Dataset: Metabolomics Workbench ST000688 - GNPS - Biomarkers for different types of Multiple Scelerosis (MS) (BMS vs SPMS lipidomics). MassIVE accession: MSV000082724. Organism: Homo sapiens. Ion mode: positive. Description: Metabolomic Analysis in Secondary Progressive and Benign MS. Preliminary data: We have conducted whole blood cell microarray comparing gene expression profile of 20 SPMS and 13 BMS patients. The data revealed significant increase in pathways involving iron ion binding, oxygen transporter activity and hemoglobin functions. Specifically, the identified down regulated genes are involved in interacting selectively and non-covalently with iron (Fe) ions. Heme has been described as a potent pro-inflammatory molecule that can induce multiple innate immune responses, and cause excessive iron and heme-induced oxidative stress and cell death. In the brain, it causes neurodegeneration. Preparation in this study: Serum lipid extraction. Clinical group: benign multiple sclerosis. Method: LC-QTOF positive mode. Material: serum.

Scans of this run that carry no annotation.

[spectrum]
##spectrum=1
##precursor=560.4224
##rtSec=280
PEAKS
88.074[3]|88.112[29]|
361.192[7]|397.286[1]|
560.424[100]

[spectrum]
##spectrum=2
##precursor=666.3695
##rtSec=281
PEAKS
279.113[2]|335.176[2]|
433.153[3]|453.121[3]|
509.185[11]|565.246[7]|
621.310[91]|666.368[100]

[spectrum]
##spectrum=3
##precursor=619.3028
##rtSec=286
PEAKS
184.072[6]|223.046[20]|
339.252[90]|601.475[33]|
602.510[33]|619.303[100]

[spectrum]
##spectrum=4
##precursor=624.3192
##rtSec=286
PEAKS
223.051[2]|281.121[2]|
337.183[2]|455.127[4]|
456.133[3]|511.192[8]|
512.194[13]|567.256[3]|
568.256[12]|624.319[100]

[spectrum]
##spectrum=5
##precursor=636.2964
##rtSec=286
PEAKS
305.189[23]|619.155[33]|
621.311[66]|636.293[100]

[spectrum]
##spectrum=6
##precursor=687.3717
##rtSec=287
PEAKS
184.072[7]|500.441[4]|
511.192[3]|627.316[100]|
645.287[5]|645.328[49]|
646.296[35]|687.370[6]

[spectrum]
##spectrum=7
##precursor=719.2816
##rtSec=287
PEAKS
184.072[100]|441.295[6]|
463.321[2]|701.557[11]|
701.592[2]|717.256[2]|
719.277[52]

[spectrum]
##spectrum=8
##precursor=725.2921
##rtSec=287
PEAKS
184.072[10]|185.077[2]|
542.494[7]|643.290[100]|
666.479[3]|684.234[28]|
725.296[42]

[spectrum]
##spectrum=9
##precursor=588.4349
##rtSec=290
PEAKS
104.107[3]|250.177[1]|
425.324[2]|485.344[1]|
529.362[44]|571.388[1]|
579.350[1]|588.435[100]

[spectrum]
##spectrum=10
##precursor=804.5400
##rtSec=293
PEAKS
146.980[2]|184.073[6]|
413.263[13]|414.269[13]|
558.489[2]|621.488[8]|
682.487[3]|745.478[11]|
746.491[2]|804.549[100]

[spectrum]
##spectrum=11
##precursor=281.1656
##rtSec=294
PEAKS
121.028[3]|122.029[3]|
123.033[3]|149.023[49]|
150.026[77]|151.027[100]|
205.085[3]|206.088[5]|
207.091[14]|281.166[14]

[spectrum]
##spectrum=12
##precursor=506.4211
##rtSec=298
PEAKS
88.079[6]|88.113[55]|
93.068[1]|121.062[5]|
130.056[1]|184.071[3]|
386.301[11]|424.959[5]|
506.421[100]

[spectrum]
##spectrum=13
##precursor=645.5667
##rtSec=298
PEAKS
88.112[11]|558.465[3]|
573.769[2]|586.179[2]|
615.414[5]|627.276[1]|
627.507[1]|627.527[1]|
628.418[2]|645.570[100]

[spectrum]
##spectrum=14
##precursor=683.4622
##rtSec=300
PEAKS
59.061[12]|146.978[6]|
264.267[1]|265.272[2]|
500.446[17]|521.510[4]|
623.312[9]|623.457[8]|
624.435[40]|683.460[100]

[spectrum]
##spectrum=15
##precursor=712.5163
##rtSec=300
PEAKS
86.096[3]|88.113[62]|
184.072[7]|526.458[100]|
529.470[30]|537.329[30]|
650.438[8]|650.468[16]|
653.472[58]|695.428[43]

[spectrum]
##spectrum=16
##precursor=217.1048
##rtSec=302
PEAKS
83.051[3]|98.975[13]|
98.986[3]|111.043[2]|
155.072[6]|157.014[2]|
217.104[100]

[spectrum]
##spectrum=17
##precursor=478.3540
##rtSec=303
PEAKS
88.076[9]|88.112[100]|
478.352[13]

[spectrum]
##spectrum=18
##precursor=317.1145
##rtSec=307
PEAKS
98.975[19]|172.941[7]|
214.952[14]|256.963[100]|
257.002[16]|257.247[10]|
274.975[12]|299.190[11]|
300.263[8]|317.115[79]

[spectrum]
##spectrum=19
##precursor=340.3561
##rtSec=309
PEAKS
57.072[1]|74.061[1]|
102.093[1]|152.061[1]|
165.065[4]|209.158[1]|
229.042[2]|322.262[1]|
323.085[1]|340.356[100]

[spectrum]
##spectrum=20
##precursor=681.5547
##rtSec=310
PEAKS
468.472[2]|474.470[1]|
492.478[2]|498.485[22]|
621.308[1]|622.478[33]|
681.551[100]

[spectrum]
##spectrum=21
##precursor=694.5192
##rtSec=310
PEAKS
280.261[2]|448.782[3]|
474.466[9]|492.476[10]|
493.477[3]|624.406[2]|
654.414[4]|664.979[8]|
665.483[5]|694.519[100]

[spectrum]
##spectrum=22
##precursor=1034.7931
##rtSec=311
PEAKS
514.460[4]|638.453[17]|
639.456[2]|697.526[100]|
698.529[21]|1034.797[43]

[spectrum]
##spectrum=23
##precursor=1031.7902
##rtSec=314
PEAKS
492.478[1]|664.981[1]|
665.483[1]|694.518[10]|
695.021[5]|786.051[2]|
786.553[1]|837.483[2]|
1028.459[1]|1031.788[100]

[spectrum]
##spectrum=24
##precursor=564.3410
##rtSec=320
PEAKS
159.115[3]|217.157[2]|
219.173[44]|260.167[20]|
282.038[7]|309.280[4]|
346.177[33]|564.344[100]

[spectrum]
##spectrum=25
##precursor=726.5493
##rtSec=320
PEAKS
184.072[7]|540.478[18]|
541.480[3]|542.481[5]|
543.486[11]|664.470[9]|
666.477[4]|667.480[20]|
723.544[3]|726.553[100]

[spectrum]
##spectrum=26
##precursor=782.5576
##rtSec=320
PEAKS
184.072[100]|219.175[8]|
260.166[8]|541.480[10]|
564.345[8]|665.475[11]|
700.491[21]|723.489[8]|
723.543[15]|724.548[33]

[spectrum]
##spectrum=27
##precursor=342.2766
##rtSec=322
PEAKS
86.097[8]|124.998[15]|
184.072[100]|236.235[7]|
256.263[5]|262.251[87]|
263.253[5]|282.041[10]|
301.141[53]|342.279[11]

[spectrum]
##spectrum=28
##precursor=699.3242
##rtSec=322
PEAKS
146.983[4]|184.073[26]|
494.495[5]|515.468[4]|
516.473[45]|639.150[3]|
639.432[3]|640.470[100]|
697.287[11]|697.530[3]

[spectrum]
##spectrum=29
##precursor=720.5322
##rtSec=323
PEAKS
184.073[3]|280.262[2]|
461.793[2]|500.484[9]|
501.485[2]|518.495[9]|
680.435[3]|690.997[9]|
691.499[4]|720.535[100]

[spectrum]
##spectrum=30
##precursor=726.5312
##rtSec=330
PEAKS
146.980[20]|184.072[7]|
521.456[28]|543.439[75]|
667.431[100]

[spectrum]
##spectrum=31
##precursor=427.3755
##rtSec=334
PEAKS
57.072[6]|97.102[5]|
121.100[10]|139.112[23]|
149.095[8]|185.116[100]|
203.129[16]|297.248[8]|
315.255[16]|427.380[68]

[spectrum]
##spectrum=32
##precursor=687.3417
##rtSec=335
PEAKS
150.029[4]|184.074[100]

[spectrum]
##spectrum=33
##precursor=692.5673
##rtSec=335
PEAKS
184.073[40]|185.076[12]|
186.077[9]|187.082[1]|
468.303[1]|674.564[2]|
692.567[100]

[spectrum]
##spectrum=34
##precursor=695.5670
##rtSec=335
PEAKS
184.072[1]|185.078[1]|
482.491[2]|488.482[2]|
512.503[14]|580.541[2]|
636.493[34]|695.568[100]

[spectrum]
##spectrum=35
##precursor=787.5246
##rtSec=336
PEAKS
184.073[13]|185.076[1]|
444.218[4]|503.292[2]|
638.430[1]|668.436[3]|
728.450[3]|728.493[2]|
780.549[1]|787.527[100]

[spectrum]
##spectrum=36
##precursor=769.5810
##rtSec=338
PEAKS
162.955[2]|184.073[14]|
586.516[17]|652.471[5]|
709.419[2]|710.425[16]|
710.510[9]|711.543[10]|
752.519[2]|769.579[100]

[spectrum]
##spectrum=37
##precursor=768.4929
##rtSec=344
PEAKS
86.099[1]|162.955[3]|
184.072[11]|547.479[1]|
585.429[2]|709.419[25]|
709.502[1]|766.033[1]|
768.495[100]

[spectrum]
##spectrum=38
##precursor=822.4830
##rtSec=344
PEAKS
184.073[4]|554.493[1]|
639.496[7]|639.528[1]|
678.484[2]|737.559[4]|
763.492[10]|766.437[1]|
806.499[2]|822.487[100]

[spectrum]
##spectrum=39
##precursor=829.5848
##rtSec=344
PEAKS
184.072[100]|219.173[7]|
548.479[5]|645.476[14]|
646.483[33]|769.489[42]|
770.434[7]|770.480[31]|
811.672[6]|826.888[12]

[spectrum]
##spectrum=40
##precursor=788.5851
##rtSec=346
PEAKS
86.097[2]|184.072[34]|
185.077[2]|605.458[2]|
717.594[1]|729.440[2]|
729.499[2]|730.538[57]|
780.556[4]|788.594[100]

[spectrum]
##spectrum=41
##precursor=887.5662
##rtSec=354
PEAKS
184.072[36]|185.075[6]|
264.269[4]|269.223[3]|
287.235[2]|341.304[9]|
627.534[100]|703.572[10]|
704.578[42]|887.567[34]

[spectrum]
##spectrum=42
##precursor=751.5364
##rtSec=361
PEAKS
146.980[2]|184.072[2]|
568.507[68]|692.499[100]|
749.156[2]

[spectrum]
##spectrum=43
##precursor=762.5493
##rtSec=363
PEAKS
184.073[6]|502.328[2]|
542.492[7]|573.486[3]|
579.496[3]|621.487[4]|
666.482[3]|703.473[3]|
704.577[2]|762.552[100]

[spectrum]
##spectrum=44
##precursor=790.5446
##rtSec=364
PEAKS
184.072[12]|185.077[1]|
369.351[11]|404.389[5]|
585.489[1]|607.469[15]|
649.515[4]|731.462[13]|
751.576[1]|790.537[100]

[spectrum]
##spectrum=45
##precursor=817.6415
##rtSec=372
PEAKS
86.097[6]|184.073[10]|
185.077[3]|198.089[3]|
746.573[10]|769.479[2]|
806.569[11]|807.575[4]|
808.577[2]|817.644[100]

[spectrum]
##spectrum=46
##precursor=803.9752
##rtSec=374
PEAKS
146.981[6]|184.073[13]|
313.271[2]|489.236[2]|
599.501[8]|621.484[92]|
745.478[100]|782.572[3]|
783.570[3]|801.956[3]

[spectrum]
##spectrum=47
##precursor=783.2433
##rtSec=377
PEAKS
86.097[3]|125.000[7]|
184.073[100]|185.075[37]|
781.053[8]

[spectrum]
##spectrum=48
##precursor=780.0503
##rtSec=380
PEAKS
146.981[12]|184.073[10]|
465.239[2]|575.504[20]|
597.487[81]|721.480[100]|
778.038[4]|780.045[2]

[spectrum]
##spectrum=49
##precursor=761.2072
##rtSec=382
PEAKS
124.999[3]|184.073[100]|
185.076[44]|186.077[32]|
187.080[4]|759.129[4]

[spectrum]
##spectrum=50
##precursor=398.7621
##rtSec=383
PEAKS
86.096[4]|125.000[4]|
163.015[6]|295.194[6]|
313.204[2]|319.195[100]|
320.198[14]|337.204[25]|
338.208[3]|398.762[31]

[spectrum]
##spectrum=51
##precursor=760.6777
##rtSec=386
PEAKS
86.097[2]|124.999[5]|
184.073[100]|185.076[57]|
186.077[30]|758.127[9]

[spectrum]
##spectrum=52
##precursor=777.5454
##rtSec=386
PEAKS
184.073[28]|185.076[11]|
186.077[7]|478.330[12]|
502.331[12]|575.505[6]|
605.549[3]|649.427[3]|
760.585[8]|777.546[100]

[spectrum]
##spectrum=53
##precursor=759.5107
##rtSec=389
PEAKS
86.098[3]|125.000[7]|
184.073[100]|185.075[42]|
497.344[2]|757.128[9]

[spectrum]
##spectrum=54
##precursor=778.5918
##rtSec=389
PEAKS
124.999[6]|184.072[97]|
185.074[15]|385.274[4]|
478.332[5]|479.327[4]|
579.534[86]|637.521[100]|
759.564[8]|760.597[5]

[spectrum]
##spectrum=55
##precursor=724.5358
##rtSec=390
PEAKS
184.072[14]|335.256[22]|
337.272[26]|361.272[5]|
363.293[8]|364.260[9]|
388.259[12]|390.277[15]|
583.509[35]|724.527[100]

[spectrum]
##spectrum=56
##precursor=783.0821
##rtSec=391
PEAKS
124.999[2]|184.073[100]|
185.076[12]

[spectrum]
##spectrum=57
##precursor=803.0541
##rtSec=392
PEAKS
184.073[100]|478.328[62]|
502.328[15]|504.344[21]|
528.344[78]|601.519[26]|
675.437[22]|796.564[10]|
800.966[10]|803.050[85]

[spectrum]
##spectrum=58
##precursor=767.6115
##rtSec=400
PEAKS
124.999[3]|184.073[100]|
185.076[18]|527.335[3]|
625.521[2]|626.525[34]|
765.108[4]

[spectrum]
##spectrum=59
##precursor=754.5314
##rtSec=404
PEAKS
184.072[8]|327.288[11]|
330.277[3]|571.528[3]|
613.519[98]|695.514[8]|
754.539[100]

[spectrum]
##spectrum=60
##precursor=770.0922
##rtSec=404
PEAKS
124.999[3]|184.072[100]|
185.075[22]|186.077[7]|
760.581[3]|761.587[3]|
762.591[2]
